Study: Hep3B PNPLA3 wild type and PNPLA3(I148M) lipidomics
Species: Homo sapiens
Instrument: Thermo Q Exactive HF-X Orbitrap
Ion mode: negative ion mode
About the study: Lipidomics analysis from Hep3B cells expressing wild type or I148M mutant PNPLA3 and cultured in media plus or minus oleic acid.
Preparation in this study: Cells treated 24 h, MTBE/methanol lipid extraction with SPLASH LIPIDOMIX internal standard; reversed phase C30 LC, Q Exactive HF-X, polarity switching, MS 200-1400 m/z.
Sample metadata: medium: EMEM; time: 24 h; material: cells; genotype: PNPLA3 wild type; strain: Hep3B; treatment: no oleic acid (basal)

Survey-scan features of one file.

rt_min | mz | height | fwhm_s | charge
21.16 | 356.144 | 5.1e4 | 15 | -
21.16 | 291.033 | 4.0e4 | 4 | -
21.17 | 931.798 | 2.2e5 | 5 | 1
21.17 | 362.941 | 1.2e5 | 13 | -
21.19 | 215.005 | 3.8e4 | 19 | -
21.20 | 404.929 | 7.8e4 | 11 | -
21.20 | 225.007 | 6.3e4 | 9 | -
21.20 | 387.102 | 4.5e4 | 14 | -
21.20 | 647.465 | 4.2e4 | 11 | -
21.22 | 429.150 | 7.4e4 | 9 | -
21.22 | 336.942 | 5.6e4 | 12 | -
21.22 | 895.752 | 4.0e4 | 4 | 1
21.23 | 879.766 | 2.2e5 | 4 | 1
21.23 | 371.045 | 3.8e4 | 12 | -
21.23 | 402.885 | 3.7e4 | 13 | -
21.25 | 248.941 | 9.6e4 | 16 | -
21.25 | 272.019 | 3.8e4 | 29 | -
21.26 | 248.888 | 2.3e5 | 11 | -
21.26 | 267.010 | 1.9e5 | 14 | -
21.26 | 332.922 | 1.5e5 | 15 | -
21.26 | 249.036 | 1.3e5 | 7 | -
21.26 | 248.984 | 8.2e4 | 16 | -
21.26 | 248.932 | 7.7e4 | 17 | -
21.28 | 303.914 | 4.3e4 | 12 | -
21.28 | 240.928 | 3.9e4 | 7 | -
21.29 | 306.919 | 2.1e5 | 8 | -
21.29 | 446.906 | 2.0e5 | 7 | -
21.29 | 470.972 | 1.3e5 | 7 | -
21.29 | 468.896 | 1.1e5 | 7 | -
21.29 | 582.880 | 7.8e4 | 9 | -
21.29 | 401.925 | 6.5e4 | 8 | -
21.29 | 308.916 | 6.4e4 | 7 | -
21.29 | 376.903 | 5.9e4 | 5 | -
21.29 | 453.926 | 5.1e4 | 7 | -
21.31 | 442.894 | 1.3e5 | 27 | -
21.31 | 514.893 | 1.1e5 | 11 | -
21.31 | 556.880 | 5.0e4 | 9 | -
21.31 | 504.865 | 4.3e4 | 8 | -
21.31 | 458.868 | 4.3e4 | 5 | -
21.32 | 646.856 | 5.9e4 | 24 | -
21.32 | 444.891 | 4.7e4 | 10 | -
21.32 | 960.896 | 3.9e4 | 5 | 1
21.34 | 249.029 | 1.3e5 | 12 | -
21.34 | 674.934 | 5.5e4 | 25 | -
21.34 | 280.898 | 4.5e4 | 25 | -
21.34 | 792.860 | 4.1e4 | 21 | -
21.34 | 946.881 | 3.9e4 | 4 | -
21.34 | 688.957 | 3.7e4 | 54 | -
21.35 | 594.843 | 3.7e4 | 24 | -
21.37 | 473.282 | 6.2e4 | 23 | -
21.37 | 248.936 | 4.2e4 | 7 | -
21.37 | 364.879 | 4.2e4 | 28 | -
21.38 | 794.632 | 7.9e4 | 11 | -
21.38 | 297.162 | 3.9e4 | 58 | -
21.40 | 859.587 | 1.2e5 | 12 | 1
21.40 | 715.613 | 7.7e4 | 25 | -
21.40 | 717.612 | 4.0e4 | 12 | -
21.40 | 629.443 | 3.8e4 | 12 | -
21.41 | 797.602 | 2.2e5 | 12 | 1
21.41 | 736.585 | 1.2e5 | 25 | -
21.41 | 667.624 | 8.1e4 | 28 | -
21.41 | 843.592 | 4.3e4 | 10 | -
21.41 | 625.577 | 3.7e4 | 13 | -
21.42 | 762.601 | 1.2e5 | 24 | 1
21.42 | 719.586 | 7.5e4 | 23 | -
21.42 | 769.570 | 4.8e4 | 18 | -
21.42 | 1095.851 | 4.1e4 | 13 | 1
21.44 | 793.629 | 1.2e5 | 12 | -
21.46 | 612.564 | 6.8e4 | 31 | -
21.46 | 839.618 | 3.9e4 | 17 | -
21.46 | 299.980 | 3.8e4 | 8 | -
21.47 | 735.582 | 2.2e5 | 25 | -
21.47 | 738.583 | 4.2e4 | 23 | -
21.50 | 294.950 | 2.8e5 | 28 | -
21.50 | 724.873 | 6.7e4 | 24 | -
21.50 | 672.860 | 6.6e4 | 10 | -
21.50 | 572.924 | 5.7e4 | 26 | -
21.50 | 650.868 | 3.8e4 | 20 | -
21.50 | 398.372 | 3.7e4 | 30 | -
21.51 | 960.897 | 1.1e5 | 5 | 1
21.51 | 367.960 | 5.4e4 | 26 | -
21.53 | 248.885 | 1.2e5 | 14 | -
21.53 | 359.071 | 5.7e4 | 16 | -
21.53 | 706.716 | 4.9e4 | 7 | -
21.53 | 714.844 | 3.9e4 | 23 | -
21.55 | 604.872 | 8.3e4 | 19 | -
21.55 | 578.869 | 8.0e4 | 25 | -
21.55 | 386.939 | 5.7e4 | 28 | -
21.55 | 723.686 | 5.1e4 | 20 | -
21.55 | 720.590 | 3.8e4 | 24 | -
21.55 | 622.921 | 3.7e4 | 11 | -
21.56 | 606.947 | 8.9e4 | 27 | -
21.56 | 584.533 | 8.9e4 | 25 | -
21.56 | 248.926 | 4.3e4 | 5 | -
21.56 | 215.128 | 4.2e4 | 17 | -
21.56 | 514.454 | 4.1e4 | 28 | -
21.56 | 553.502 | 3.8e4 | 109 | -
21.56 | 439.888 | 3.8e4 | 25 | -
21.58 | 512.879 | 5.2e4 | 10 | -
21.58 | 624.868 | 5.2e4 | 25 | -
21.59 | 737.580 | 9.3e4 | 25 | -
21.60 | 274.977 | 2.0e5 | 24 | -
21.60 | 248.888 | 1.8e5 | 11 | -
21.60 | 249.036 | 1.0e5 | 11 | -
21.60 | 522.914 | 7.2e4 | 25 | -
21.60 | 640.911 | 5.0e4 | 16 | -
21.60 | 352.988 | 4.6e4 | 21 | -
21.60 | 716.616 | 4.1e4 | 22 | -
21.62 | 536.884 | 2.1e5 | 27 | -
21.62 | 571.476 | 5.6e4 | 11 | -
21.62 | 285.031 | 4.8e4 | 21 | -
21.63 | 248.984 | 5.8e4 | 14 | -
21.63 | 214.377 | 5.7e4 | 21 | -
21.63 | 528.931 | 4.7e4 | 15 | -
21.63 | 443.062 | 4.6e4 | 7 | -
21.63 | 532.942 | 4.0e4 | 16 | -
21.63 | 457.078 | 3.8e4 | 9 | -
21.65 | 273.980 | 6.7e4 | 24 | -
21.65 | 410.951 | 6.4e4 | 23 | -
21.65 | 695.655 | 5.7e4 | 23 | -
21.65 | 668.626 | 4.6e4 | 25 | -
21.65 | 742.922 | 4.0e4 | 24 | -
21.66 | 656.885 | 2.3e5 | 25 | -
21.66 | 249.032 | 1.8e5 | 5 | -
21.66 | 538.959 | 1.3e5 | 27 | -
21.66 | 248.892 | 1.1e5 | 4 | -
21.66 | 510.881 | 1.0e5 | 16 | -
21.66 | 436.949 | 9.5e4 | 83 | -
21.66 | 469.913 | 6.2e4 | 25 | -
21.66 | 296.892 | 6.1e4 | 27 | -
21.66 | 460.943 | 4.7e4 | 14 | -
21.66 | 526.855 | 3.7e4 | 14 | -
21.68 | 374.906 | 1.7e5 | 16 | -
21.68 | 400.909 | 1.6e5 | 30 | -
21.68 | 333.938 | 1.0e5 | 13 | -
21.68 | 214.373 | 8.4e4 | 9 | -
21.68 | 248.936 | 6.4e4 | 3 | -
21.68 | 265.951 | 5.2e4 | 9 | -
21.69 | 402.984 | 2.0e5 | 29 | -
21.69 | 308.916 | 8.3e4 | 15 | -
21.69 | 356.144 | 3.7e4 | 27 | -
21.71 | 907.797 | 1.9e5 | 4 | 1
21.71 | 362.941 | 7.4e4 | 14 | -
21.71 | 1554.225 | 4.3e4 | 10 | 1
21.74 | 404.929 | 5.7e4 | 15 | -
21.75 | 336.941 | 4.0e4 | 25 | -
21.75 | 973.844 | 3.7e4 | 4 | -
21.78 | 565.556 | 1.6e5 | 25 | -
21.78 | 677.682 | 1.2e5 | 32 | 1
21.78 | 510.497 | 1.0e5 | 16 | -
21.78 | 524.513 | 7.8e4 | 15 | -
21.78 | 692.701 | 6.5e4 | 17 | -
21.78 | 486.996 | 5.9e4 | 14 | -
21.78 | 608.607 | 4.5e4 | 37 | -
21.80 | 425.400 | 2.3e5 | 222 | -
21.80 | 537.525 | 2.0e5 | 25 | -
21.80 | 705.713 | 1.4e5 | 15 | -
21.80 | 241.996 | 1.2e5 | 11 | 2
21.80 | 593.588 | 1.2e5 | 17 | -
21.80 | 455.410 | 1.0e5 | 17 | -
21.80 | 312.172 | 5.9e4 | 11 | -
21.80 | 444.891 | 5.8e4 | 6 | -
21.80 | 555.480 | 4.6e4 | 9 | -
21.80 | 526.855 | 4.2e4 | 15 | -
21.80 | 776.794 | 4.1e4 | 11 | -
21.81 | 442.894 | 1.4e5 | 13 | -
21.81 | 221.878 | 8.3e4 | 22 | -
21.81 | 224.880 | 6.5e4 | 18 | -
21.81 | 582.880 | 6.1e4 | 22 | -
21.81 | 401.925 | 6.0e4 | 19 | -
21.81 | 242.994 | 5.7e4 | 12 | -
21.81 | 392.956 | 5.1e4 | 12 | -
21.81 | 793.630 | 5.0e4 | 5 | -
21.81 | 650.868 | 3.9e4 | 19 | -
21.83 | 220.877 | 1.2e5 | 20 | -
21.83 | 297.153 | 9.7e4 | 67 | -
21.83 | 333.938 | 7.6e4 | 20 | -
21.83 | 673.481 | 4.7e4 | 16 | -
21.83 | 203.928 | 4.1e4 | 49 | -
21.83 | 324.968 | 4.1e4 | 18 | -
21.83 | 569.496 | 3.7e4 | 11 | -
21.84 | 481.463 | 3.3e5 | 199 | -
21.84 | 495.478 | 2.3e5 | 47 | -
21.84 | 691.697 | 1.3e5 | 13 | -
21.84 | 579.572 | 1.2e5 | 16 | -
21.84 | 559.440 | 8.8e4 | 20 | 1
21.84 | 566.560 | 6.4e4 | 14 | -
21.84 | 531.408 | 6.1e4 | 20 | -
21.84 | 734.748 | 5.8e4 | 13 | -
21.84 | 739.718 | 4.4e4 | 13 | -
21.84 | 720.732 | 4.4e4 | 20 | 1
21.84 | 795.781 | 3.8e4 | 13 | -
21.86 | 332.922 | 1.4e5 | 19 | -
21.86 | 511.473 | 6.4e4 | 15 | 1
21.86 | 615.502 | 5.0e4 | 20 | -
21.86 | 240.928 | 4.4e4 | 27 | -
21.86 | 650.654 | 4.2e4 | 16 | -
21.86 | 803.822 | 4.1e4 | 18 | -
21.86 | 465.431 | 4.0e4 | 20 | -
21.87 | 334.997 | 2.1e5 | 27 | -
